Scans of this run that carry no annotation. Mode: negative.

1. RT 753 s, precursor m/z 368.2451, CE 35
83.886 368
109.926 375
117.982 275
199.044 309
224.076 805
296.097 754
324.092 999

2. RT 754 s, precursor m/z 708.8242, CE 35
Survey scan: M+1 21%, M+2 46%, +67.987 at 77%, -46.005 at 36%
85.121 540
91.017 487
164.927 747
169.855 509
174.956 999
232.916 534
368.890 788

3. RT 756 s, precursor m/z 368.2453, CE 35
79.940 342
82.000 305
106.861 493
175.919 321
224.076 493
296.097 681
324.092 999
361.728 381

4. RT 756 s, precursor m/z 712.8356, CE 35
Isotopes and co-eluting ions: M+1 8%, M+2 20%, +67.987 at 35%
83.959 160
102.040 154
104.121 158
154.083 145
161.828 183
162.890 144
174.956 783
199.198 162
304.915 999
372.899 200
384.425 160
435.821 180
440.890 463
675.074 192

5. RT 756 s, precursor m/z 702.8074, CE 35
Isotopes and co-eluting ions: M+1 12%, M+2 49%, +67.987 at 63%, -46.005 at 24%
106.887 332
150.975 379
164.927 699
183.866 412
294.886 557
304.914 999
305.677 318
432.886 319

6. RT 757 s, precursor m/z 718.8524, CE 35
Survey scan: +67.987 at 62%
121.900 243
132.013 217
147.066 214
174.956 999
242.943 341
310.931 268
335.013 208
378.917 321
407.188 228
458.770 208
672.362 318

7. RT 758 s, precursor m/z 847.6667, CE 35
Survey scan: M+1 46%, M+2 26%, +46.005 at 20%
98.124 89
103.116 95
113.878 110
135.884 120
219.003 157
254.096 154
324.366 200
507.616 165
627.518 506
669.565 999
801.662 429

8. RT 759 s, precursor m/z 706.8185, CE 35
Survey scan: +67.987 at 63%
87.037 342
95.975 358
174.956 663
263.151 326
304.914 999
362.781 382
434.872 967

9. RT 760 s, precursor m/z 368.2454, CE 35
80.040 227
101.853 249
135.992 226
224.076 427
296.098 531
324.091 999

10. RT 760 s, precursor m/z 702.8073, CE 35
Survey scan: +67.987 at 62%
104.005 264
144.900 259
164.927 665
174.956 582
221.022 292
294.886 518
304.915 999
430.862 406
510.849 313
663.588 370

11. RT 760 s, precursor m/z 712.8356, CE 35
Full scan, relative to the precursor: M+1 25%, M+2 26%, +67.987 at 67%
83.931 119
94.131 118
95.089 121
146.961 122
174.956 786
268.015 135
304.915 999
372.903 323
446.673 130

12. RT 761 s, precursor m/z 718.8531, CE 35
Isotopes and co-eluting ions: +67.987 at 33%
97.121 160
156.961 171
174.956 999
187.007 189
195.821 217
201.131 188
232.258 186
242.944 297
378.917 357
446.902 197
481.015 196
672.361 294

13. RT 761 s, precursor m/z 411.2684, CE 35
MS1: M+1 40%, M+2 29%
78.918 999
87.894 583
222.961 508
273.796 584
291.022 544
312.836 556
315.290 591
332.855 579
400.373 718

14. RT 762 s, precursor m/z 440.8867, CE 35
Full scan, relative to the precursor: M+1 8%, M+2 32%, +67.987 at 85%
146.960 392
174.955 993
223.792 42
304.913 999
314.360 47

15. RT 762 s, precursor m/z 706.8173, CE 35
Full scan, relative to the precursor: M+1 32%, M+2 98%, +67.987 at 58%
104.139 339
174.956 853
304.915 999
336.314 359
434.874 843
459.149 274
469.937 282
502.859 272
577.079 317
677.634 327

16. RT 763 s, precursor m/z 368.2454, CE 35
182.850 262
188.961 263
195.779 280
200.886 283
224.076 371
281.070 268
296.097 648
324.091 999
354.864 290

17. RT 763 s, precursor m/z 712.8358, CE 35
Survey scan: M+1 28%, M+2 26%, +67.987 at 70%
131.114 117
138.851 125
144.867 136
174.956 657
178.940 138
225.060 124
235.917 125
252.917 119
304.915 999
372.900 259
408.342 135
440.166 152
440.889 268
649.004 131
664.680 125

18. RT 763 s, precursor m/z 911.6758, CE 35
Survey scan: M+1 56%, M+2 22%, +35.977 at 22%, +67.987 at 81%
104.128 112
109.062 121
112.951 123
119.115 137
272.161 182
642.998 222
702.472 207
776.546 225
866.596 999

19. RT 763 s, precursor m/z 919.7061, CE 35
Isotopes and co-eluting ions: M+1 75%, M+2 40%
741.604 217
742.607 999
874.703 309

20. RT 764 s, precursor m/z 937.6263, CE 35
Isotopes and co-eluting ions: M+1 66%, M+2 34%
106.905 66
106.909 54
122.107 54
126.962 56
168.052 70
233.750 101
263.053 100
287.320 76
292.077 80
304.099 90
459.323 87
552.803 102
892.622 999

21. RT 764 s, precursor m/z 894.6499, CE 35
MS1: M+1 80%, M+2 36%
106.915 602
109.012 521
109.074 498
114.965 513
125.850 633
139.036 608
174.071 776
228.082 762
231.943 749
362.855 952
629.388 999

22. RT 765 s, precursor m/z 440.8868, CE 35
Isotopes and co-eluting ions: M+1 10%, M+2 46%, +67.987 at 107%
146.960 335
174.955 999
304.912 867

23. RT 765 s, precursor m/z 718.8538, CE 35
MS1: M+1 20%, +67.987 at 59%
96.124 285
174.956 999
242.943 511
303.063 248
311.717 247
335.662 227
366.724 215
368.064 262
378.919 578
421.201 274
501.833 284
672.364 255

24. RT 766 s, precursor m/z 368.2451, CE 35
120.962 215
126.149 210
200.835 252
224.076 401
296.096 663
324.092 999

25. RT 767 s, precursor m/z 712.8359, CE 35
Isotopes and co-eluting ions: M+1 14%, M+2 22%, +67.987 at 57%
106.881 229
141.847 185
163.151 187
174.956 471
236.095 181
304.915 999
371.396 168
372.902 242
440.890 205

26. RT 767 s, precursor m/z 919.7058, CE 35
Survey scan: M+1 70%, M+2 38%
741.604 198
742.607 999
874.703 384

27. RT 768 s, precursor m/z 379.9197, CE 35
74.973 335
146.960 538
174.955 600
175.959 999
205.978 329
244.009 506
362.867 348

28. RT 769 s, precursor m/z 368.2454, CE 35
62.026 492
79.992 535
92.965 474
119.004 560
224.076 999
307.121 520
324.092 954

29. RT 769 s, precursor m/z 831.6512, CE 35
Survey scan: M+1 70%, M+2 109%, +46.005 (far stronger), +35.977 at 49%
96.981 529
131.841 570
146.088 674
153.169 672
164.945 824
182.070 802
245.868 831
476.853 999
632.100 932
699.559 965

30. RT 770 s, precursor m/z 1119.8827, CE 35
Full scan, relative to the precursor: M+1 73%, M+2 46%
106.922 124
111.889 104
113.120 131
126.827 120
157.202 132
177.908 148
613.936 162
941.780 999

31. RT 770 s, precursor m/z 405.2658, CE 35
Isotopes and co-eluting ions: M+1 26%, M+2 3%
106.940 52
126.080 40
134.963 43
314.259 74
331.266 88
332.269 999
343.019 50
360.264 97
367.908 47

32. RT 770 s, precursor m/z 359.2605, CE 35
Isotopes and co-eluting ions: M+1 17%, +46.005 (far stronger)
61.425 150
61.691 142
66.313 145
79.338 153
83.415 151
127.266 157
173.400 326
173.409 999
174.164 147
259.578 144
297.022 197
331.266 934

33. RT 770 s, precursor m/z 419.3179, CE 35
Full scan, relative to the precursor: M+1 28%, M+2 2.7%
64.800 222
79.165 254
79.630 261
89.024 321
115.612 228
117.760 267
127.404 217
138.449 273
143.491 243
173.402 827
173.410 999
173.421 347
357.281 512

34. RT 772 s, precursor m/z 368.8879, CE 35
164.926 999
174.062 279
174.955 280
180.968 229
182.161 246
252.042 236
333.127 271

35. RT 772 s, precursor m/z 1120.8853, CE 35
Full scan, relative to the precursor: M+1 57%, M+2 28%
318.041 185
333.286 194
435.187 164
593.416 170
735.886 187
796.783 163
942.779 999
981.528 205
1073.282 192

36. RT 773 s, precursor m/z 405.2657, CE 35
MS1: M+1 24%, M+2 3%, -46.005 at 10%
95.948 71
140.828 79
183.032 65
212.070 64
331.266 146
332.269 999
386.949 76

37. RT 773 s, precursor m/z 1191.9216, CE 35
110.139 317
123.856 504
144.081 451
159.098 460
200.782 463
224.925 542
679.531 620
825.223 584
1014.822 999
1056.870 947

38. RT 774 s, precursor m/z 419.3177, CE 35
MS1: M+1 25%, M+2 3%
89.024 512
148.956 578
326.150 497
357.281 999

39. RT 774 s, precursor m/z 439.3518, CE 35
65.887 407
72.092 450
146.007 446
166.923 999
186.119 418
221.176 532
232.924 556
246.719 462
283.686 485
296.085 447

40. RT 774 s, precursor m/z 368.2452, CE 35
69.702 150
77.827 155
85.492 144
87.056 131
124.707 166
126.426 149
130.305 175
148.309 180
173.405 999
174.589 145
225.416 138
237.568 141
324.092 180

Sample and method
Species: Homo sapiens
Acquired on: Obitrap ID-X Tribrid
Sample: decomposition stage: Fresh; material: tibial bone; time: 2-10 days (fresh, pre-placement); clinical group: deceased body donor; method: HILIC, negative ESI, metabolomics
Study: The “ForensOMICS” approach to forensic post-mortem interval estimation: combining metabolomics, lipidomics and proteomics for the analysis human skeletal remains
